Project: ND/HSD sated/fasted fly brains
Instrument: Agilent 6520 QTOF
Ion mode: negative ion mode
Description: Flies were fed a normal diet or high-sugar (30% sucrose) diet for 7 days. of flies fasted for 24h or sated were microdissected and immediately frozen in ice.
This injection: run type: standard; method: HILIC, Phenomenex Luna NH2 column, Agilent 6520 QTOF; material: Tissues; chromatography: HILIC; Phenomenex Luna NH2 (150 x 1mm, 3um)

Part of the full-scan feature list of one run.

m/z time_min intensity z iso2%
281.250 34.15 4.7e2 - -
293.179 34.15 4.6e2 - -
827.993 34.16 6.2e2 - -
174.059 34.16 4.9e2 - -
253.018 34.18 9.2e2 - -
337.895 34.18 7.5e2 - -
294.890 34.18 7.3e2 - -
212.918 34.18 6.9e2 - -
253.022 34.20 7.6e2 - -
177.042 34.21 9.9e2 - -
261.056 34.21 8.1e2 - -
371.866 34.21 6.3e2 - -
263.042 34.21 6.1e2 - -
339.035 34.21 5.5e2 - -
312.986 34.21 5.2e2 - -
388.815 34.21 5.0e2 - -
227.199 34.23 7.9e2 - -
287.913 34.23 6.2e2 - -
211.926 34.25 5.1e2 - -
212.073 34.28 4.9e2 - -
706.997 34.31 8.3e2 - -
275.106 34.31 6.8e2 - -
205.160 34.31 6.1e2 - -
311.905 34.33 5.3e2 - -
354.853 34.33 4.8e2 - -
287.909 34.35 9.2e2 - -
156.948 34.36 9.6e2 - -
412.825 34.36 7.2e2 - -
285.045 34.38 1.2e3 - -
194.904 34.40 9.4e2 - -
476.840 34.41 6.5e2 - -
398.865 34.41 5.8e2 - -
272.881 34.41 5.7e2 - -
709.941 34.41 4.8e2 - -
998.017 34.41 4.8e2 - -
881.027 34.45 4.8e2 - -
233.044 34.46 6.4e2 - -
212.917 34.46 5.3e2 - -
186.973 34.50 1.2e3 - -
196.903 34.51 4.8e2 - -
141.015 34.53 6.2e2 - -
173.076 34.53 6.0e2 - -
199.169 34.53 5.6e2 - -
827.986 34.53 5.6e2 - -
386.816 34.53 4.7e2 - -
442.868 34.53 4.6e2 - -
1003.915 34.53 4.6e2 - -
256.236 34.55 8.3e2 - -
281.248 34.55 6.2e2 - -
412.827 34.56 7.0e2 - -
209.934 34.58 8.4e2 - -
808.000 34.58 6.7e2 - -
908.053 34.58 5.8e2 - -
794.011 34.58 5.6e2 - -
129.092 34.60 8.0e2 - -
286.099 34.60 4.5e2 - -
1017.985 34.61 7.4e2 - -
195.038 34.61 6.5e2 - -
1062.016 34.61 5.4e2 - -
330.988 34.61 5.2e2 - -
417.075 34.63 9.3e2 - -
274.879 34.63 9.0e2 - -
263.048 34.63 6.0e2 - -
272.880 34.63 5.9e2 - -
235.181 34.65 1.0e3 - -
338.896 34.65 7.0e2 - -
150.934 34.65 6.9e2 - -
388.816 34.65 5.1e2 - -
963.001 34.65 4.6e2 - -
168.964 34.65 4.6e2 - -
311.902 34.66 6.8e2 - -
196.901 34.66 6.1e2 - -
339.032 34.66 5.3e2 - -
293.179 34.66 5.2e2 - -
212.072 34.68 6.5e2 - -
490.799 34.68 6.4e2 - -
312.985 34.68 5.6e2 - -
330.845 34.68 5.4e2 - -
294.889 34.70 9.3e2 - -
312.903 34.70 8.7e2 - -
456.831 34.70 6.2e2 - -
135.970 34.70 6.1e2 - -
706.989 34.70 5.4e2 - -
150.938 34.73 1.0e3 - -
173.077 34.73 5.4e2 - -
196.994 34.73 5.2e2 - -
174.058 34.73 5.2e2 - -
412.822 34.75 7.6e2 - -
129.092 34.75 7.6e2 - -
807.992 34.75 6.9e2 - -
430.832 34.75 6.7e2 - -
110.976 34.75 6.5e2 - -
114.926 34.75 6.4e2 - -
138.936 34.75 5.3e2 - -
414.869 34.75 4.8e2 - -
194.905 34.76 1.2e3 - -
366.886 34.76 1.2e3 - -
112.985 34.76 9.6e2 - -
335.901 34.76 9.6e2 - -
121.030 34.76 9.5e2 - -
139.007 34.76 8.6e2 - -
152.930 34.76 6.4e2 - -
272.883 34.76 5.7e2 - -
337.898 34.78 8.8e2 - -
202.053 34.78 5.1e2 - -
284.267 34.78 4.7e2 - -
958.972 34.81 1.1e3 - -
115.077 34.81 8.7e2 - -
212.913 34.81 7.2e2 - -
268.902 34.81 5.4e2 - -
345.013 34.81 5.2e2 - -
214.913 34.83 1.0e3 - -
233.045 34.83 6.8e2 - -
205.157 34.83 5.1e2 - -
351.099 34.83 5.0e2 - -
327.012 34.83 4.8e2 - -
1010.022 34.83 4.6e2 - -
120.038 34.85 1.1e3 - -
196.904 34.85 9.5e2 - -
727.999 34.85 7.6e2 - -
968.998 34.85 7.4e2 - -
286.101 34.85 5.5e2 - -
175.164 34.85 5.1e2 - -
881.019 34.85 5.0e2 - -
706.991 34.85 4.8e2 - -
209.065 34.86 8.2e2 - -
194.935 34.86 8.0e2 - -
261.058 34.86 8.0e2 - -
337.895 34.86 7.7e2 - -
199.170 34.86 7.2e2 - -
476.838 34.86 5.0e2 - -
121.027 34.88 8.4e2 - -
412.823 34.88 7.6e2 - -
186.972 34.88 7.6e2 - -
116.962 34.88 6.5e2 - -
475.839 34.90 6.5e2 - -
456.829 34.90 6.4e2 - -
241.215 34.90 6.4e2 - -
275.106 34.90 6.3e2 - -
271.084 34.90 5.9e2 - -
205.160 34.90 5.8e2 - -
141.015 34.90 5.7e2 - -
417.075 34.90 5.5e2 - -
312.983 34.91 6.5e2 - -
135.972 34.91 5.7e2 - -
962.997 34.93 4.7e2 - -
168.964 34.93 4.6e2 - -
274.881 34.95 6.5e2 - -
397.865 34.95 6.4e2 - -
137.937 34.95 5.8e2 - -
605.994 34.95 5.7e2 - -
287.909 34.96 8.3e2 - -
330.989 34.98 5.3e2 - -
233.050 35.01 5.6e2 - -
325.017 35.03 8.6e2 - -
115.075 35.03 8.1e2 - -
1042.041 35.06 7.9e2 - -
969.002 35.06 7.5e2 - -
141.014 35.08 5.6e2 - -
794.008 35.08 5.3e2 - -
338.900 35.08 5.0e2 - -
855.982 35.08 4.5e2 - -
287.914 35.10 7.7e2 - -
253.023 35.11 9.1e2 - -
534.811 35.11 5.6e2 - -
196.901 35.11 5.6e2 - -
337.901 35.13 6.6e2 - -
325.020 35.15 8.0e2 - -
335.902 35.15 5.9e2 - -
233.044 35.15 5.2e2 - -
241.217 35.18 5.7e2 - -
294.886 35.18 5.1e2 - -
271.086 35.18 4.9e2 - -
258.918 35.20 8.6e2 - -
337.895 35.20 6.3e2 - -
139.010 35.21 5.5e2 - -
174.060 35.21 4.9e2 - -
335.902 35.30 7.8e2 - -
272.880 35.31 5.6e2 - -
1010.022 35.33 4.8e2 - -
258.922 35.35 1.1e3 - -
284.267 35.35 4.7e2 - -
274.881 35.36 8.2e2 - -
212.073 35.36 7.2e2 - -
177.044 35.36 6.0e2 - -
249.029 35.38 1.1e3 - -
139.007 35.38 7.8e2 - -
285.048 35.40 1.1e3 - -
135.970 35.40 4.8e2 - -
294.889 35.41 7.2e2 - -
605.999 35.43 5.8e2 - -
354.848 35.43 5.0e2 - -
855.981 35.45 5.1e2 - -
281.248 35.45 4.9e2 - -
390.812 35.45 4.6e2 - -
287.911 35.46 1.0e3 - -
271.085 35.46 6.6e2 - -
312.986 35.46 6.3e2 - -
241.217 35.46 6.3e2 - -
327.012 35.46 5.3e2 - -
196.901 35.48 7.1e2 - -
194.935 35.48 7.0e2 - -
141.015 35.48 6.5e2 - -
435.085 35.50 9.0e2 - -
209.934 35.50 7.8e2 - -
417.068 35.50 7.5e2 - -
706.992 35.50 6.9e2 - -
263.044 35.50 6.7e2 - -
233.044 35.50 6.4e2 - -
110.975 35.50 6.4e2 - -
337.899 35.51 7.6e2 - -
272.882 35.51 6.7e2 - -
414.873 35.51 6.4e2 - -
412.818 35.51 5.8e2 - -
330.986 35.51 5.7e2 - -
192.903 35.53 1.1e3 - -
112.985 35.53 8.3e2 - -
337.895 35.53 7.1e2 - -
173.076 35.53 6.2e2 - -
129.092 35.53 5.8e2 - -
534.807 35.53 5.7e2 - -
212.916 35.53 5.6e2 - -
940.001 35.53 5.4e2 - -
138.935 35.53 5.1e2 - -
284.266 35.53 4.7e2 - -
881.026 35.53 4.7e2 - -
233.041 35.55 5.9e2 - -
121.031 35.55 5.7e2 - -
397.862 35.55 5.5e2 - -
388.811 35.55 5.4e2 - -
121.028 35.56 7.7e2 - -
998.016 35.56 4.8e2 - -
258.922 35.58 1.2e3 - -
274.879 35.58 8.6e2 - -
312.902 35.58 7.3e2 - -
395.867 35.58 4.8e2 - -
194.904 35.60 1.0e3 - -
311.905 35.60 6.6e2 - -
417.074 35.60 5.6e2 - -
272.879 35.60 5.4e2 - -
225.079 35.60 5.4e2 - -
214.913 35.61 9.4e2 - -
256.240 35.63 6.0e2 - -
290.906 35.65 4.7e2 - -
271.090 35.66 7.3e2 - -
354.853 35.66 6.2e2 - -
294.890 35.68 7.5e2 - -
475.840 35.68 5.9e2 - -
261.055 35.70 8.0e2 - -
263.045 35.70 6.1e2 - -
116.961 35.70 5.4e2 - -
135.971 35.70 5.0e2 - -
150.935 35.71 7.9e2 - -
152.931 35.71 5.8e2 - -
212.912 35.71 5.4e2 - -
261.059 35.75 6.9e2 - -
430.832 35.75 5.7e2 - -
194.908 35.76 1.0e3 - -
1017.991 35.76 7.7e2 - -
312.983 35.76 6.9e2 - -
293.177 35.76 5.3e2 - -
253.018 35.78 8.9e2 - -
325.018 35.78 8.0e2 - -
412.822 35.78 7.4e2 - -
281.247 35.78 6.9e2 - -
209.936 35.83 7.4e2 - -
354.855 35.83 5.2e2 - -
311.899 35.86 6.7e2 - -
110.976 35.86 4.8e2 - -
227.199 35.88 7.8e2 - -
171.138 35.90 9.5e2 - -
337.897 35.90 6.4e2 - -
312.903 35.90 5.5e2 - -
211.929 35.90 5.0e2 - -
150.939 35.93 5.6e2 - -
261.059 35.95 8.0e2 - -
194.937 35.95 5.0e2 - -
209.932 35.96 4.7e2 - -
253.023 35.98 7.6e2 - -
435.087 35.98 4.6e2 - -
212.914 36.00 6.9e2 - -
233.050 36.00 4.9e2 - -
209.070 36.01 7.1e2 - -
137.935 36.01 5.2e2 - -
272.882 36.05 6.2e2 - -
139.008 36.05 5.4e2 - -
354.855 36.06 5.8e2 - -
205.051 36.06 4.7e2 - -
194.907 36.08 7.4e2 - -
139.005 36.08 5.8e2 - -
337.897 36.08 5.7e2 - -
339.034 36.10 6.6e2 - -
241.216 36.10 5.0e2 - -
430.833 36.10 4.8e2 - -
186.973 36.11 7.9e2 - -
1062.023 36.11 5.1e2 - -
235.182 36.13 6.6e2 - -
227.199 36.13 6.2e2 - -
265.146 36.13 4.6e2 - -
194.904 36.15 1.1e3 - -
338.897 36.15 5.7e2 - -
209.935 36.16 6.3e2 - -
435.080 36.18 5.0e2 - -
120.036 36.21 5.8e2 - -
205.157 36.21 5.5e2 - -
194.936 36.23 5.5e2 - -
199.167 36.23 4.6e2 - -
227.204 36.25 5.7e2 - -
94.981 36.25 5.0e2 - -
312.903 36.26 7.1e2 - -
209.932 36.26 6.1e2 - -
150.938 36.28 6.3e2 - -
312.987 36.28 5.8e2 - -
807.989 36.30 9.7e2 - -
1042.043 36.30 8.2e2 - -
855.980 36.30 6.7e2 - -
1062.027 36.30 5.7e2 - -
827.985 36.30 5.0e2 - -
253.020 36.33 8.9e2 - -
289.912 36.33 5.4e2 - -
430.831 36.35 4.8e2 - -
691.981 36.36 9.5e2 - -
412.824 36.36 5.5e2 - -
141.018 36.36 4.6e2 - -
261.055 36.38 7.7e2 - -
212.077 36.38 4.6e2 - -
192.903 36.41 9.2e2 - -
294.892 36.41 6.0e2 - -
205.160 36.41 5.2e2 - -
354.855 36.43 4.7e2 - -
214.914 36.45 6.9e2 - -
212.074 36.46 5.7e2 - -
199.170 36.50 6.5e2 - -
339.035 36.50 4.7e2 - -
312.903 36.51 6.6e2 - -
235.183 36.53 7.7e2 - -
412.819 36.53 6.3e2 - -
284.265 36.53 5.0e2 - -
285.048 36.55 1.1e3 - -
263.042 36.55 4.9e2 - -
249.027 36.56 1.2e3 - -
281.248 36.56 5.2e2 - -
435.084 36.60 7.0e2 - -
417.068 36.60 4.8e2 - -
110.976 36.61 5.0e2 - -
194.938 36.63 7.0e2 - -
337.900 36.65 7.2e2 - -
325.018 36.65 6.3e2 - -
227.204 36.65 4.9e2 - -
962.995 36.65 4.8e2 - -
412.826 36.66 5.6e2 - -
365.886 36.66 4.6e2 - -
285.046 36.68 1.1e3 - -
352.860 36.71 9.8e2 - -
338.895 36.71 9.0e2 - -
807.990 36.71 6.4e2 - -
174.058 36.71 4.9e2 - -
474.846 36.73 7.8e2 - -
233.047 36.73 6.2e2 - -
177.043 36.75 9.4e2 - -
261.059 36.75 8.9e2 - -
435.090 36.75 6.8e2 - -
272.880 36.75 5.9e2 - -
211.065 36.75 5.0e2 - -
417.078 36.75 4.8e2 - -
345.010 36.78 4.8e2 - -
150.942 36.85 5.8e2 - -
339.030 36.85 5.2e2 - -
241.217 36.85 4.9e2 - -
129.091 36.90 5.6e2 - -
